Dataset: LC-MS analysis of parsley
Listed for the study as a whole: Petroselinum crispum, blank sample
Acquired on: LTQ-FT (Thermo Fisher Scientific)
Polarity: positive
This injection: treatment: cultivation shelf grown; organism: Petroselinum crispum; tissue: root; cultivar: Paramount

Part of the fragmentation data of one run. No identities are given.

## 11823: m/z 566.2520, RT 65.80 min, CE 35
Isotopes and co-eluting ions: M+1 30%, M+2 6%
179.0834(8)
184.1373(6)
215.1385(5)
221.1351(6)
259.2759(13)
271.0234(15)
272.1147(5)
273.1487(11)
274.1706(8)
275.2183(8)
291.2252(16)
316.3356(11)
334.2337(6)
367.2354(11)
388.3414(13)
401.2645(16)
404.3868(16)
417.3741(19)
418.3405(54)
419.3179(63)
420.3665(27)
433.1692(5)
435.4816(6)
436.4301(18)
437.3705(37)
463.2642(6)
473.3265(15)
490.2056(25)
491.2885(30)
520.3327(6)
521.4001(10)
522.4679(6)
530.4016(5)
547.5681(10)
548.3505(100)
549.4859(9)

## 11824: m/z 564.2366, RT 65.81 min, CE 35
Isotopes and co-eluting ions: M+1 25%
332.2347(6)
386.2910(3)
417.2954(100)
435.3217(23)
489.2400(39)
520.4338(20)
546.3553(6)

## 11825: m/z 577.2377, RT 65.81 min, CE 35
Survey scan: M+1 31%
359.2499(8)
371.2009(3)
389.1699(5)
401.2635(82)
402.2799(9)
403.3906(21)
407.2104(13)
413.2243(3)
430.3103(6)
431.2894(8)
448.3188(5)
513.2544(7)
523.3416(5)
531.2999(5)
541.3160(17)
542.2906(10)
559.2811(100)
560.3349(7)

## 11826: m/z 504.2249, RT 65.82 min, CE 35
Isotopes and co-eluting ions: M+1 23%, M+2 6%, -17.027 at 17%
175.0411(3)
261.0773(12)
279.1837(8)
295.2050(3)
308.2839(4)
343.6992(4)
374.3377(5)
383.1422(5)
425.2440(4)
429.2885(4)
430.3947(13)
431.0288(11)
439.0526(10)
445.4303(4)
451.0618(5)
469.1123(100)
486.5930(23)
487.3238(20)
495.5594(7)

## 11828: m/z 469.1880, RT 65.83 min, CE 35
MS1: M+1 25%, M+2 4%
233.1738(4)
261.1906(100)
293.1736(9)

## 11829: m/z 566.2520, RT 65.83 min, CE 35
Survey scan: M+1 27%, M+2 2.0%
179.0905(7)
233.1443(5)
259.1810(11)
271.1001(8)
272.1030(3)
273.1545(11)
274.0843(8)
275.1519(8)
291.1788(10)
316.3267(8)
367.3745(8)
386.3169(4)
388.3149(7)
401.2882(19)
402.3618(3)
404.3377(16)
417.3777(15)
418.3419(33)
419.2969(42)
420.2482(19)
433.0748(4)
434.2360(3)
436.1638(8)
437.3531(26)
463.4247(4)
473.3676(11)
490.3866(17)
491.3669(19)
504.4286(4)
520.4237(5)
521.4044(10)
522.4200(6)
548.2838(100)
549.4267(5)

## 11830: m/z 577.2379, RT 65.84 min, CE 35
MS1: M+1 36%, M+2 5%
359.2354(7)
389.2426(4)
401.2375(67)
402.3394(9)
403.3732(18)
407.2136(12)
430.2934(6)
431.3077(6)
448.2977(4)
513.3167(3)
523.3732(4)
531.3791(5)
541.2759(11)
542.3448(7)
559.2955(100)
560.3351(6)

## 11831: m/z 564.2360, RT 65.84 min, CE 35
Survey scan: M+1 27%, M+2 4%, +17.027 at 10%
332.2183(6)
417.3002(100)
435.1617(22)
461.3271(4)
489.2993(40)
520.4454(25)
545.5303(5)
546.4377(8)

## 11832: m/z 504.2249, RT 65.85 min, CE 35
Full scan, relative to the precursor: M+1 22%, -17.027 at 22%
261.2222(12)
279.2133(13)
293.1738(3)
371.1052(4)
383.2614(6)
385.1631(6)
389.2029(5)
425.1623(3)
429.0934(6)
431.3571(8)
439.0988(17)
451.2002(4)
456.8311(3)
460.5254(6)
466.7027(7)
468.4758(11)
469.2126(100)
480.2758(3)
481.1073(4)
485.3985(12)
486.4388(27)
487.2762(26)
494.8643(5)

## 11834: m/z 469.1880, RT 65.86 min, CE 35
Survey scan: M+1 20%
233.1734(4)
261.2779(100)
293.1312(9)
450.3309(3)

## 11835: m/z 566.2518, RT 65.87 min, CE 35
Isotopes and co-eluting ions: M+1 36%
179.0077(8)
233.1167(8)
259.2922(7)
271.1488(18)
272.1797(9)
273.1837(11)
274.1417(7)
275.2718(10)
291.2637(8)
316.2482(11)
334.3282(4)
367.1183(8)
388.2973(5)
401.2852(25)
404.3180(18)
417.2414(8)
418.2561(30)
419.3254(57)
420.2878(14)
433.2750(7)
434.1685(4)
436.2421(12)
437.3078(26)
463.4365(6)
473.4341(16)
490.3455(25)
491.4252(19)
504.2663(4)
520.2785(8)
521.3112(13)
522.4088(5)
530.3492(5)
547.7798(25)
548.4221(100)
549.3176(4)
557.4205(5)

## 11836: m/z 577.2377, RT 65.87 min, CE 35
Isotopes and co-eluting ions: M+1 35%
290.2391(4)
359.2017(10)
389.3359(5)
401.2874(96)
402.4388(10)
403.4427(19)
407.1872(13)
430.4891(5)
431.2369(8)
448.3871(4)
513.2263(6)
514.3933(4)
523.4094(5)
531.2073(6)
541.3295(16)
542.3731(7)
559.3035(100)
560.3032(6)

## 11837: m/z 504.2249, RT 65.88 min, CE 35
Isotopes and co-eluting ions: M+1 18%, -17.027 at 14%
166.1471(3)
243.2549(6)
261.1781(16)
279.1523(5)
282.2451(5)
308.1942(10)
318.8408(5)
365.3001(7)
383.3383(4)
393.1541(5)
403.2675(3)
416.3691(3)
425.1271(5)
429.5018(5)
430.2606(10)
430.9967(16)
435.1488(3)
444.4856(4)
451.3872(3)
455.3116(4)
457.2743(6)
458.3927(4)
460.3065(9)
468.5223(19)
469.1435(100)
482.1159(3)
485.5164(13)
486.3188(27)
487.1175(27)
495.9213(11)

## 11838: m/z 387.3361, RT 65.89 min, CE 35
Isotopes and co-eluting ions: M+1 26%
176.0566(12)
188.0521(99)
208.1240(3)
231.2083(7)
299.2525(5)
328.3313(100)
369.2821(4)

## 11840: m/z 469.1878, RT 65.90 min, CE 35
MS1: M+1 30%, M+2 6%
233.1848(4)
261.1545(100)
293.1665(8)
450.4156(6)
451.3495(4)

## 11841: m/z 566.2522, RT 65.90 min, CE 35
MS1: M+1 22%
179.1072(5)
233.1847(5)
241.2537(4)
259.2454(7)
271.0793(10)
272.1404(8)
273.2091(11)
274.1935(6)
275.1681(10)
316.2409(10)
367.3011(5)
388.3558(5)
401.2893(22)
404.3163(16)
418.4957(19)
419.3293(30)
420.3182(6)
433.1067(3)
434.2312(3)
437.3020(15)
463.2333(3)
473.3968(14)
490.3218(9)
491.2903(13)
502.3555(5)
504.4395(3)
520.2225(5)
521.4211(12)
522.3899(4)
530.3779(3)
548.3062(100)
556.7342(4)

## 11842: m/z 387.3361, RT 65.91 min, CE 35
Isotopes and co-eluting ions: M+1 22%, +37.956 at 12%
176.1588(13)
188.0884(99)
208.2651(3)
231.1769(6)
299.2574(4)
328.3451(100)
369.3801(4)

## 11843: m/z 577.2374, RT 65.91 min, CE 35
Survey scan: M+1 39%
359.3242(6)
384.3977(4)
389.1469(6)
401.3024(89)
402.2791(9)
403.3820(20)
407.2866(12)
413.3326(3)
430.4510(4)
431.3128(6)
448.3931(4)
513.4072(3)
531.1757(5)
541.3612(13)
542.3748(10)
559.3263(100)
560.3703(8)

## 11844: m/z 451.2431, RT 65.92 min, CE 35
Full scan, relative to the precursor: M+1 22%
162.0227(4)
171.0899(4)
176.0455(10)
177.1138(7)
199.1161(5)
235.2732(4)
243.2413(9)
245.1628(9)
261.2435(11)
272.2325(7)
273.2441(18)
274.1805(4)
275.2228(13)
279.2638(6)
288.2701(6)
290.1848(9)
291.2142(52)
304.2213(33)
305.1454(100)
307.2264(8)
323.2421(4)
356.0399(4)
373.3712(7)
375.3883(4)
379.2755(7)
384.4679(4)
393.2040(4)
401.2701(42)
405.3351(6)
407.1399(4)
415.3306(19)
416.2645(11)
417.2876(50)
419.3005(35)
432.4384(20)
433.3336(62)

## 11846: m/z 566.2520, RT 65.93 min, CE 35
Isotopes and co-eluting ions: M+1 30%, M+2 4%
161.9272(5)
179.1433(6)
233.0757(3)
241.0477(4)
259.2012(5)
271.0471(10)
272.0854(13)
273.2615(10)
274.2311(7)
275.2987(9)
291.2156(4)
298.3248(3)
316.2631(11)
388.3033(5)
401.3668(22)
404.3940(15)
418.4253(14)
419.3002(39)
420.2352(5)
433.1269(4)
434.2103(6)
436.3688(4)
437.2397(14)
473.2789(13)
490.2501(15)
491.2793(15)
492.3216(4)
502.2040(4)
504.3736(3)
520.0895(6)
521.3411(9)
522.3452(3)
530.5475(3)
547.6437(12)
548.4296(100)
556.4893(7)

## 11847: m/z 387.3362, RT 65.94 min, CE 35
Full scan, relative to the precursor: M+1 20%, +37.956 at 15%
176.1371(14)
188.0791(93)
208.2036(3)
231.2561(5)
286.3126(4)
299.3747(4)
328.3007(100)

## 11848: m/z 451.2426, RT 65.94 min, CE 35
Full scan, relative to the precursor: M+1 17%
161.9825(4)
176.0503(4)
176.9820(3)
181.9315(7)
194.1977(4)
199.0235(4)
235.2120(4)
242.9081(4)
245.0727(7)
261.1749(10)
273.1952(18)
274.1569(3)
275.0965(13)
290.0091(8)
291.2594(42)
305.3245(100)
307.0172(5)
323.3852(5)
373.4094(4)
374.2609(4)
375.1528(4)
379.3324(5)
383.2950(5)
387.4322(4)
391.3143(7)
401.3097(36)
402.1623(3)
405.3411(6)
406.7091(5)
407.4900(4)
415.3174(21)
416.3170(13)
417.3087(60)
419.3009(36)
433.2451(63)
434.1884(6)

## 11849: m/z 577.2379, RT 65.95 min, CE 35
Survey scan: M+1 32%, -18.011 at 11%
359.3585(7)
371.1272(4)
389.3306(6)
401.3090(94)
402.2625(8)
403.3055(18)
407.3016(13)
430.4377(4)
431.3082(8)
448.3083(3)
513.3695(7)
523.2636(5)
524.4979(3)
531.4092(5)
541.2939(20)
542.4079(7)
558.6591(10)
559.3272(100)
560.3743(5)

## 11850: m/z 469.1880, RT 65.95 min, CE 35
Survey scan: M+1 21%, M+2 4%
233.2142(4)
261.1947(100)
293.1354(11)
450.3829(6)
451.4166(8)

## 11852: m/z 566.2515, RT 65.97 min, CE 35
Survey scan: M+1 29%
179.0710(7)
233.0071(4)
241.1991(4)
259.2079(5)
271.0418(11)
272.1823(10)
273.1820(10)
274.1183(5)
275.2111(8)
291.3166(4)
316.2919(8)
401.3200(24)
404.3830(18)
418.3884(9)
419.3138(45)
420.3943(6)
434.1918(5)
436.2366(6)
437.2828(15)
473.3644(13)
490.1184(13)
491.2956(13)
504.4013(5)
520.3790(6)
521.4033(8)
522.4543(4)
530.4892(4)
548.2825(100)
556.3928(5)
557.1141(5)

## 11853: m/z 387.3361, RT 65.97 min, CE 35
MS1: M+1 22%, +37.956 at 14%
176.1530(14)
188.0789(97)
231.2179(5)
286.3591(7)
299.2493(4)
328.3137(100)
369.2466(4)

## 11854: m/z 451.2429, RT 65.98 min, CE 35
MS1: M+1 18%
162.0508(4)
194.1183(4)
235.2053(5)
245.1830(5)
261.2802(8)
273.2374(20)
274.1606(5)
275.1708(10)
277.0563(6)
279.1577(4)
289.1823(4)
290.3253(9)
291.1110(31)
293.2869(6)
304.2238(38)
305.2359(100)
307.1704(9)
323.2467(7)
347.3757(4)
373.3691(4)
383.3210(5)
384.2282(5)
391.3537(6)
401.3005(29)
402.3951(6)
405.2855(7)
415.2813(14)
416.3200(8)
417.3481(49)
418.7271(6)
419.3582(32)
423.3192(5)
432.3841(14)
433.3471(56)
436.2982(5)
442.1766(8)

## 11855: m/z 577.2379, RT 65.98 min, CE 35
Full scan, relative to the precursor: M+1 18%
305.2779(3)
371.2154(4)
389.1509(6)
401.2517(86)
402.3171(11)
403.2698(15)
407.2573(10)
430.4619(7)
431.2321(6)
448.4520(6)
459.2809(4)
523.2427(6)
531.5153(4)
541.3869(18)
542.3900(7)
559.2628(100)
560.3040(12)

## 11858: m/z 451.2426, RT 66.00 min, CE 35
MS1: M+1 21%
162.1350(5)
176.1114(5)
235.0669(8)
245.1582(8)
251.2243(4)
261.0579(7)
273.2485(15)
274.2389(9)
275.2822(8)
286.3076(5)
287.3179(5)
290.3157(6)
291.1930(37)
304.2203(42)
305.1878(100)
323.3458(7)
370.2611(4)
373.3101(4)
384.3959(4)
386.8675(4)
391.2755(7)
401.2896(40)
402.2817(5)
404.9760(4)
407.4187(5)
415.4611(19)
416.4107(15)
417.3853(57)
418.7257(8)
419.3607(38)
422.2798(5)
423.1097(4)
432.3666(9)
433.3661(62)
434.3423(6)
442.4242(4)

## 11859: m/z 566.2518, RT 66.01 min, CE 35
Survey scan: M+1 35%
179.0643(7)
215.0522(3)
233.0851(4)
241.2787(4)
259.1537(3)
271.2648(5)
272.1757(6)
273.1939(8)
274.1083(6)
275.2410(7)
316.2686(8)
367.2814(3)
387.8242(4)
401.3055(19)
404.2443(13)
417.3308(3)
418.3347(10)
419.3011(34)
420.3098(5)
433.1455(3)
434.3047(4)
436.3925(4)
437.3498(13)
473.4023(12)
490.3528(4)
491.3574(8)
504.4410(4)
520.3569(5)
521.3271(5)
548.2630(100)
556.7318(3)

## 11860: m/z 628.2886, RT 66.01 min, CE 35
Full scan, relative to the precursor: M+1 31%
564.3318(49)
596.1867(100)
610.4238(3)

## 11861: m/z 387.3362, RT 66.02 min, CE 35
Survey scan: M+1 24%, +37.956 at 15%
176.1029(12)
188.0525(96)
231.1525(7)
299.3282(3)
328.3378(100)
369.3363(5)

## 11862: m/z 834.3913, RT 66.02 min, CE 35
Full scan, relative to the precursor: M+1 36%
276.1945(4)
330.1996(9)
559.5486(13)
687.5422(6)
688.3495(3)
705.4346(100)
816.4249(9)

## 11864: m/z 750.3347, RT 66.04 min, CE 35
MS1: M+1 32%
379.2927(3)
475.3014(6)
603.4395(100)
621.2982(11)

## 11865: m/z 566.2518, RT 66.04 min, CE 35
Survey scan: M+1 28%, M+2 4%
178.9798(7)
215.0782(4)
232.9980(6)
241.0477(5)
259.1967(5)
271.1136(9)
272.1362(10)
273.1085(7)
274.0161(7)
275.1996(9)
316.2590(10)
401.3341(22)
404.3246(15)
418.4426(12)
419.2969(31)
433.4280(5)
436.3400(6)
437.3288(16)
473.2273(16)
490.3872(6)
491.3148(8)
520.3298(4)
521.3937(5)
530.3936(6)
548.2936(100)
556.5374(4)

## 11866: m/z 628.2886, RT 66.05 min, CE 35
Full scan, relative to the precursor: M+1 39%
564.2632(46)
596.1885(100)

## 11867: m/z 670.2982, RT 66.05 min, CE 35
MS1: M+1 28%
267.0325(8)
295.2045(13)
308.0354(4)
313.2695(10)
331.2178(12)
345.2371(5)
363.2828(5)
387.9705(4)
416.3152(4)
431.3079(10)
473.2022(6)
491.2756(98)
492.2205(9)
505.3722(15)
509.2255(91)
522.5668(3)
523.2285(55)
541.2610(33)
563.3030(12)
595.3802(55)
620.2721(9)
638.2875(100)
651.8113(6)
652.5271(12)

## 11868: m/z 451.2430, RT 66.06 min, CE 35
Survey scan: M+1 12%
162.0107(11)
164.1483(5)
176.0320(8)
194.0844(7)
235.1743(8)
243.1354(6)
245.1309(11)
261.2400(8)
272.2658(15)
273.2130(25)
274.1930(6)
275.1367(14)
277.2504(6)
290.1930(9)
291.1758(51)
305.1958(100)
307.2047(11)
323.0413(14)
370.2288(5)
373.4059(7)
384.2629(6)
385.8106(5)
387.2181(5)
391.4640(12)
401.3354(44)
402.3141(6)
405.2264(8)
415.3308(27)
416.7613(22)
417.4750(70)
419.3193(64)
422.3357(5)
423.2189(7)
432.4835(27)
433.3501(90)
434.1684(8)

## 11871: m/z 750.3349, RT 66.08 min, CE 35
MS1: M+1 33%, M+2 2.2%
379.2169(4)
475.3856(6)
508.3396(3)
603.4355(100)
604.4239(33)
621.3381(15)
622.3282(4)

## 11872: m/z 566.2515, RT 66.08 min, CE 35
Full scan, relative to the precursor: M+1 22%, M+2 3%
179.1034(4)
215.0301(5)
233.1573(5)
259.2262(5)
271.1364(8)
272.1666(8)
273.1355(7)
274.0793(6)
275.1680(8)
316.3737(9)
386.3076(4)
401.2410(23)
404.3450(19)
418.3961(7)
419.2842(33)
434.1467(5)
436.0569(6)
437.2764(14)
473.4305(14)
490.2610(3)
491.3845(10)
492.5326(3)
520.3980(4)
530.2420(4)
548.2584(100)
556.4782(3)
